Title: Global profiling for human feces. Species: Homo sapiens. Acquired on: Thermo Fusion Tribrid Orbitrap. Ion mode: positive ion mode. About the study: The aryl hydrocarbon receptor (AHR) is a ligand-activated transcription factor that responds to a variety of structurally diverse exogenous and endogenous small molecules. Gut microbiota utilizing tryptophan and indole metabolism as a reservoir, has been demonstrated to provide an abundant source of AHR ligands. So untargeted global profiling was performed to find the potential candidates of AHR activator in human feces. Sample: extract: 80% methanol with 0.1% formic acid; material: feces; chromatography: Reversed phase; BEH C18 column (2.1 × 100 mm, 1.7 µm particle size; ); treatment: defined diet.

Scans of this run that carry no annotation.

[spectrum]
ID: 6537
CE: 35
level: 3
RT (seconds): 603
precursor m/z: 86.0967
mass/charge|Int.
77.1482|100
55.9836|99

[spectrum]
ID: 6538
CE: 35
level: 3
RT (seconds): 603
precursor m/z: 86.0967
mass/charge|Int.
71.4052|100
73.3743|92
56.2570|89
54.2971|89
69.6065|88
53.9631|86
78.4693|86
73.1265|85
77.3740|85
67.1163|82
62.0399|82
58.5895|81
58.4204|81
84.0928|80
78.7129|80
71.4330|80
55.1012|80
77.2445|77
57.5286|75

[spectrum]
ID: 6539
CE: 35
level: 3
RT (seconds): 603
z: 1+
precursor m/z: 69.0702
mass/charge|Int.
65.4664|100
53.5478|76
55.7722|72
53.2511|70
64.3228|67
67.2335|67
66.6425|61
60.0511|59
55.9764|59
53.2369|57
53.5242|57
54.8167|56
65.4760|51

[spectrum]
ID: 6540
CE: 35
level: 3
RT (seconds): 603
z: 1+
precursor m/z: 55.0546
mass/charge|Int.
51.6199|100
51.7488|98
50.9752|79
51.4814|79
53.3021|70

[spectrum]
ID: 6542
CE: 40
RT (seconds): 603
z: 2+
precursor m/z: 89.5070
mass/charge|Int.
72.9374|100
113.9639|78
131.9744|42
55.9348|25
178.2756|20
72.0811|16
72.0449|15
96.0096|14
87.0043|9

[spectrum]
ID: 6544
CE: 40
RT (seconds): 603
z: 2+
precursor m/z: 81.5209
mass/charge|Int.
56.9651|100
58.5049|53
67.5101|22
53.0388|15
79.0545|12
70.0129|6
79.0183|5
76.5155|4

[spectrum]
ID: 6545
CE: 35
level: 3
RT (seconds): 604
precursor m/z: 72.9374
mass/charge|Int.
72.9375|100
61.9038|30
50.8735|29
63.2239|29
63.0091|29
54.2771|28
61.9473|28
69.6965|28
56.6476|27
56.1315|27
59.6978|27
55.1573|26
66.5761|26
69.9285|25

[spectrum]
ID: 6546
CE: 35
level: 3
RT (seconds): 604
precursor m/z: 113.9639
mass/charge|Int.
72.9373|100
106.8875|21
96.1184|19

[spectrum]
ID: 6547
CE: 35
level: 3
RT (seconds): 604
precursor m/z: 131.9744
mass/charge|Int.
70.0238|100
65.4258|92

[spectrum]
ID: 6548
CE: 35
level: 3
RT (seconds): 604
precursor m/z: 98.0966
mass/charge|Int.
98.0965|100
70.0653|49
93.3908|22
62.4180|17

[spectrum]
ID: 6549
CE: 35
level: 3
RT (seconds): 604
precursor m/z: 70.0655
mass/charge|Int.
70.0652|100
54.2485|82

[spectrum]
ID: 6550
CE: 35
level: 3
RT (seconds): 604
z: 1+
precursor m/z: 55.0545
mass/charge|Int.
50.5455|100

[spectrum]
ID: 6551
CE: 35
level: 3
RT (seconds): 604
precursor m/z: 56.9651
mass/charge|Int.
56.9649|100
50.3587|16
53.7810|15
53.2419|14
50.4456|13

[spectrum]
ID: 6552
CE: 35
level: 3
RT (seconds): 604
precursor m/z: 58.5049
mass/charge|Int.
50.1780|100
53.4001|97
55.5685|88
52.0981|85
55.3272|80

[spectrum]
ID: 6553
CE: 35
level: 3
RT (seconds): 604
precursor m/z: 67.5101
mass/charge|Int.
60.4621|100
64.8364|98
57.4724|95
55.6507|95
51.2060|94
63.7390|93
53.2461|89
52.5561|88
57.9894|83
51.3701|82
63.4351|77
53.6985|76

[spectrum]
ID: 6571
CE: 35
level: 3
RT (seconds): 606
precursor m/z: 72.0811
mass/charge|Int.
72.0810|100
57.0576|28
55.0546|23
56.0498|21
70.0656|18

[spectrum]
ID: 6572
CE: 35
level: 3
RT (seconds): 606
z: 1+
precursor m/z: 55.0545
mass/charge|Int.
51.7913|100
51.1775|96

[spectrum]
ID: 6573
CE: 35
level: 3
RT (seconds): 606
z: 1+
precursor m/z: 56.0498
mass/charge|Int.
56.0497|100

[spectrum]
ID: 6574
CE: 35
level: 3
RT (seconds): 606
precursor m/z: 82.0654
mass/charge|Int.
55.0545|100
82.0658|84

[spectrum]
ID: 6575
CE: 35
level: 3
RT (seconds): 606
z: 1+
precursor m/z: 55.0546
mass/charge|Int.
53.2767|100
52.7199|95
51.8788|76

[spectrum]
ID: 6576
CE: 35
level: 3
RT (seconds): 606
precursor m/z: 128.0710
mass/charge|Int.
96.6353|100
65.8727|96
120.9578|94
51.5105|92
63.9364|91
110.4605|90
120.3344|89
83.6466|88
68.4838|87
58.9516|86
64.8616|83
56.8104|83
75.4974|82
105.8927|81
99.0631|80
55.3584|78
108.6467|78
65.4077|78
112.6095|78
122.3262|77
77.0993|75
62.7383|74

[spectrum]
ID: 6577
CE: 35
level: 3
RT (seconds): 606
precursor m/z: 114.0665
mass/charge|Int.
59.3342|100
112.1134|94

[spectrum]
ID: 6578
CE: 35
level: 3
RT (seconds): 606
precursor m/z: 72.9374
mass/charge|Int.
72.9374|100
52.0822|40

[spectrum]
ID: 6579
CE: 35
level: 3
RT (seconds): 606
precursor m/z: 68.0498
mass/charge|Int.
62.9328|100
52.3555|92
50.8457|85

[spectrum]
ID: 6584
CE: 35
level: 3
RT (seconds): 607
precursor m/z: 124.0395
mass/charge|Int.
124.0394|100
80.0496|48
78.0341|25
96.0446|14
53.0391|6
59.6158|6

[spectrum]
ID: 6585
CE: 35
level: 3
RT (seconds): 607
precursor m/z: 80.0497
mass/charge|Int.
80.0497|100
53.0388|16

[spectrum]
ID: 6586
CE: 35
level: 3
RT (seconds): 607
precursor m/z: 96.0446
mass/charge|Int.
96.0445|100
78.0343|16
68.0498|8
63.7050|5

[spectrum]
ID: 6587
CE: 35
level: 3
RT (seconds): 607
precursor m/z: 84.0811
mass/charge|Int.
53.0654|100
75.9064|99
79.8497|94
65.1167|93

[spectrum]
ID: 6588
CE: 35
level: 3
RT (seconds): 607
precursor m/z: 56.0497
mass/charge|Int.
54.0590|100
53.9913|94
53.1112|87
53.2668|80

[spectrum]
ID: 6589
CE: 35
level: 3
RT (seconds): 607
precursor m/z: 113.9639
mass/charge|Int.
72.9371|100
76.6236|11
56.5285|11
92.0901|10
65.6101|10
64.0019|10
74.0308|10
52.7898|10
78.0133|9
91.1389|9
80.6403|9
105.8693|9
66.4647|9
100.3617|9
87.7309|9
59.4294|9
57.9232|9
101.9229|9
107.4924|9
71.0762|9
74.4966|9
75.4643|9
101.4737|9
65.8954|8
64.5619|8

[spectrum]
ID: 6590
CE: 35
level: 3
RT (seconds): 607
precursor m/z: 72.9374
mass/charge|Int.
72.9377|100
55.9347|49

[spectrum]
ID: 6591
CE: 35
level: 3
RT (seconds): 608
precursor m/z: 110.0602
mass/charge|Int.
110.0603|100
89.7720|30
56.6947|28

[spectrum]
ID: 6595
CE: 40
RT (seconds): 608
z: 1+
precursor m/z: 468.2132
mass/charge|Int.
213.1021|100
202.0779|99
152.0712|78
280.7407|76
183.0927|71
126.0921|66
96.0095|62

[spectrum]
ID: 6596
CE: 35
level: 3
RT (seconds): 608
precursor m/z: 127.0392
mass/charge|Int.
127.0388|100
109.0286|8
53.0389|7
55.0187|7

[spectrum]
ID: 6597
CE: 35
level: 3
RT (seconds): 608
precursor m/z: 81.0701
mass/charge|Int.
79.0551|100
53.0391|81
81.0704|78
76.8287|78
63.9065|58

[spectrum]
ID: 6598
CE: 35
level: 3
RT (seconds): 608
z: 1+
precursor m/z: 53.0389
mass/charge|Int.
51.0234|100

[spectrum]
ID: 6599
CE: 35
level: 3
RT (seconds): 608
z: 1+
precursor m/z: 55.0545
mass/charge|Int.
51.3319|100

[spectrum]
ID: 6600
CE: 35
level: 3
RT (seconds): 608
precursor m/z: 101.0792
mass/charge|Int.
71.9166|100
57.8772|96
67.8237|87
65.7203|82
60.6988|82
93.5078|82

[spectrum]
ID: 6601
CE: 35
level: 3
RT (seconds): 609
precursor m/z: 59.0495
mass/charge|Int.
56.1256|100
53.7535|93

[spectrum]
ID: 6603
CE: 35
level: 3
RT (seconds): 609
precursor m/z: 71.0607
mass/charge|Int.
71.0608|100
56.0372|47
55.0296|35
57.9838|24
50.9160|22

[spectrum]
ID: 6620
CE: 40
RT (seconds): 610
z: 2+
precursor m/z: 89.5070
mass/charge|Int.
72.9375|100
113.9640|91
178.2870|31
72.0813|23
55.9346|17
99.5618|14
61.9559|14
58.9262|14
159.4873|13
110.6734|12
63.2879|12
126.7157|12

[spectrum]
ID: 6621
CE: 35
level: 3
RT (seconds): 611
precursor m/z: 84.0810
mass/charge|Int.
84.0810|100
56.0497|47
82.0654|8
55.0546|5
67.0541|3

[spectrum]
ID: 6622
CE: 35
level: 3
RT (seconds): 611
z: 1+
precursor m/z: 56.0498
mass/charge|Int.
52.9268|100
52.6469|95
50.3200|86
54.4640|85

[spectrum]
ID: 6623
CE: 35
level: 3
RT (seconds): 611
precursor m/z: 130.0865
mass/charge|Int.
61.4254|100

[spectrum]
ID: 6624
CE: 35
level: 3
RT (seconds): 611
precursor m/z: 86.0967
mass/charge|Int.
60.7236|100
68.1250|86
82.6956|85
59.6871|80
52.1146|78
74.3644|77
83.0875|77
73.4557|76
63.9865|75
73.4399|74
53.0271|74
82.3832|74
69.6049|72
64.3378|71
67.9358|71
76.6481|69
69.8358|67
55.2937|66
61.7376|63

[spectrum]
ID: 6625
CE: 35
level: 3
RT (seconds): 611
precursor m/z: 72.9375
mass/charge|Int.
72.9373|100
65.3490|60
54.1384|56
71.2816|55
54.2302|54
61.0258|54
54.0065|54
50.4886|52
57.6658|51
50.5642|51
54.0933|50
60.2562|50
67.1087|49
69.3791|47
66.4805|45
51.1266|43
65.6710|43

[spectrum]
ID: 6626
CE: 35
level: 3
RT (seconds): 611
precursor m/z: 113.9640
mass/charge|Int.
72.9374|100
61.7477|53
75.7986|53

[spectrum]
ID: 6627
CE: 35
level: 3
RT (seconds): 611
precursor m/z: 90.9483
mass/charge|Int.
89.2990|100
78.8424|96
70.4076|94
50.0765|94
72.9372|94
60.1192|94
65.7329|93
88.7406|92
60.1486|91
80.2936|88
65.0218|88
53.5456|87
87.4898|86
56.7426|83
56.8973|83
51.6655|83
58.8126|82
58.2781|80
82.3230|79
67.0037|78

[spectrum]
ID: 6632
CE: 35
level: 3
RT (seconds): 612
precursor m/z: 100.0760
mass/charge|Int.
100.0759|100
56.0498|45
55.0548|11

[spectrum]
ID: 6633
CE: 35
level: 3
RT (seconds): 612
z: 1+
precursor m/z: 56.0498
mass/charge|Int.
56.0501|100
50.2014|30
53.5153|28
54.3914|27

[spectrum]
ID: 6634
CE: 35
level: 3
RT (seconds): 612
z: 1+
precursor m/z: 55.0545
mass/charge|Int.
52.2801|100
50.8538|88
